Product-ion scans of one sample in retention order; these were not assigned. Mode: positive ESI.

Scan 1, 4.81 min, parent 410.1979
133.0996 25
143.0860 20
161.0963 25
197.0727 99
198.0771 16
199.0703 15
216.0936 14
392.2336 100
393.2366 31
394.2349 24

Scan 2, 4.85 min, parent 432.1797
164.1049 71
274.1421 100
332.1367 46
353.2620 45
396.2491 51
404.2359 49

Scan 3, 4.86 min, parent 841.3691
332.1359 2
396.2527 3
397.2476 1
432.2267 100
433.2298 24
434.2227 37
435.2271 11
436.2254 4

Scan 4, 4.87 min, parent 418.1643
117.0684 62
151.1097 72
278.9058 71
368.1584 73
373.2572 79
379.1811 60
383.8446 77
398.7687 77
415.2533 100
416.2150 59

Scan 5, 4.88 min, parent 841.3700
332.1364 1
396.2528 1
432.2269 100
433.2297 24
434.2252 33
435.2273 5
436.2276 1

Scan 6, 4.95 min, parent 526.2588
260.8433 33
273.1578 32
390.2363 39
406.0534 30
409.2310 41
443.1317 29
445.2583 100
446.2532 74
523.3257 29
524.2737 41

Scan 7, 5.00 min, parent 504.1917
164.1086 43
273.1404 34
365.1060 33
411.8458 32
426.2637 42
461.2256 100
462.2508 33
463.2245 34
487.3135 31
502.2640 59

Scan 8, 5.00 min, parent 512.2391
128.9954 64
202.0796 73
204.0529 66
312.1698 84
316.1938 64
353.2510 63
355.9224 60
398.9546 70
510.2440 100
510.3151 92

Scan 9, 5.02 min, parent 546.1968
160.0731 17
177.0906 17
231.9531 17
380.1656 18
382.1729 100
383.1747 36
384.1734 26
385.1631 20
438.7187 21
544.2477 62

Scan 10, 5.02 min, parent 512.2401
107.0865 64
160.0353 63
167.0809 65
191.0126 62
213.1624 72
271.0173 71
349.2094 62
358.0506 63
358.1636 100
454.0067 73

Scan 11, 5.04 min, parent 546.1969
177.0934 16
201.0927 16
206.0792 19
214.1048 14
382.1751 100
383.1768 25
384.1662 33
465.2983 19
543.3096 24
544.2505 94

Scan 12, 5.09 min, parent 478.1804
135.1158 28
191.1471 27
233.1575 27
251.1682 35
338.1731 31
351.0072 47
421.9083 28
450.2382 35
475.2904 35
476.2438 100

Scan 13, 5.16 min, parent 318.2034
86.9754 37
199.1152 35
239.1318 44
269.9504 36
275.8932 37
303.1073 36
311.1268 37
315.1926 39
316.1967 98
316.2272 100

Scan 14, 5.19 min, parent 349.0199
101.0006 44
139.0339 45
149.1276 68
180.9788 45
241.0988 46
258.8636 49
329.2461 47
346.9337 47
347.0894 48
347.2552 100

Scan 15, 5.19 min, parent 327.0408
152.0594 71
153.0673 51
154.0705 74
215.0268 53
228.0915 49
229.1000 52
233.0354 100
247.0295 41
251.0466 92
251.1555 36

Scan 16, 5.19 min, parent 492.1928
131.0532 86
180.0645 86
208.1692 83
211.1452 92
263.1742 92
282.1981 85
300.1286 83
305.1753 81
450.3424 100
489.2066 88

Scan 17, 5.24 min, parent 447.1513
122.0940 53
140.1104 60
152.0697 59
191.0288 74
285.0898 53
335.2195 59
366.1714 56
367.1734 66
411.2187 100
445.3091 85

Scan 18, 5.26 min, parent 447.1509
161.1017 52
209.1192 34
210.1175 29
232.0970 34
261.1543 28
355.8287 29
411.2208 66
416.2808 100
417.2836 29
445.2647 39

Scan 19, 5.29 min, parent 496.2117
175.1112 76
253.2506 55
319.2404 58
368.2179 55
371.1168 58
440.2755 62
459.2829 63
493.2535 94
494.2492 100
494.3279 71

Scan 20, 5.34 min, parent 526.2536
161.0969 76
297.0588 69
302.1835 84
336.1862 88
387.8937 80
444.2625 66
481.8856 66
523.3139 100
524.1033 78
524.2941 77

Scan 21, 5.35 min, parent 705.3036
209.0891 27
301.1750 28
357.0952 25
366.1389 100
382.1396 30
384.1697 32
537.2854 31
581.2433 30
634.3390 46
635.3470 36

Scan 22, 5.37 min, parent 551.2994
251.1303 11
263.1304 70
264.1323 12
281.1415 67
295.1560 100
296.1621 17
299.1516 14
313.1670 92
314.1709 13
331.1804 22

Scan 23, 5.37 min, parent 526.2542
139.1185 41
196.1350 36
238.1545 37
246.1017 37
273.1387 46
279.1919 100
313.1649 55
400.2278 36
524.2268 58
524.2986 51

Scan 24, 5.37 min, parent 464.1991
111.0447 12
133.0952 10
141.0282 13
164.0700 11
178.0969 11
189.1663 11
279.1933 25
358.2689 12
446.2311 13
462.2351 100

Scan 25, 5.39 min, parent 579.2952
201.0909 64
241.0807 65
279.1926 100
280.1945 41
301.1747 75
302.1754 28
321.1291 40
321.2394 41
364.1690 28
562.3280 29

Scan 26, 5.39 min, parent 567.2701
222.0285 19
279.1026 100
297.1147 75
311.1292 38
329.1377 53
342.1483 44
534.3004 19
535.3062 92
536.3090 35
565.3307 26

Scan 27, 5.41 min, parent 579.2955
201.0900 92
241.0826 23
279.1930 100
280.1930 38
301.1737 70
302.1814 37
321.1302 33
355.1524 53
356.1593 24
468.1972 24

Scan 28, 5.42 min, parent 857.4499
301.1747 100
302.1759 24
327.1961 5
574.3354 5
579.3566 25
580.3674 7
582.2659 31
583.2697 16
598.3115 6
601.3037 6

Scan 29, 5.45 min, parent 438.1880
167.1454 55
201.0914 50
210.1638 64
211.1446 73
279.1886 100
281.2002 50
301.1752 70
317.1542 53
369.1596 53
408.2300 89

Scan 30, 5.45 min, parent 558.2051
177.0918 11
201.0909 20
206.0797 3
217.0815 8
301.1744 100
302.1770 11
331.1517 17
458.2094 3
555.2850 7
556.2906 4

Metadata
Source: Cyanobacteria
Acquired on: maXis
Preparation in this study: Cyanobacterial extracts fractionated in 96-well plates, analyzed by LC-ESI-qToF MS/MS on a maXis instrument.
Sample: method: LC-ESI-qToF MS/MS, maXis
Project: Cyanobacteria
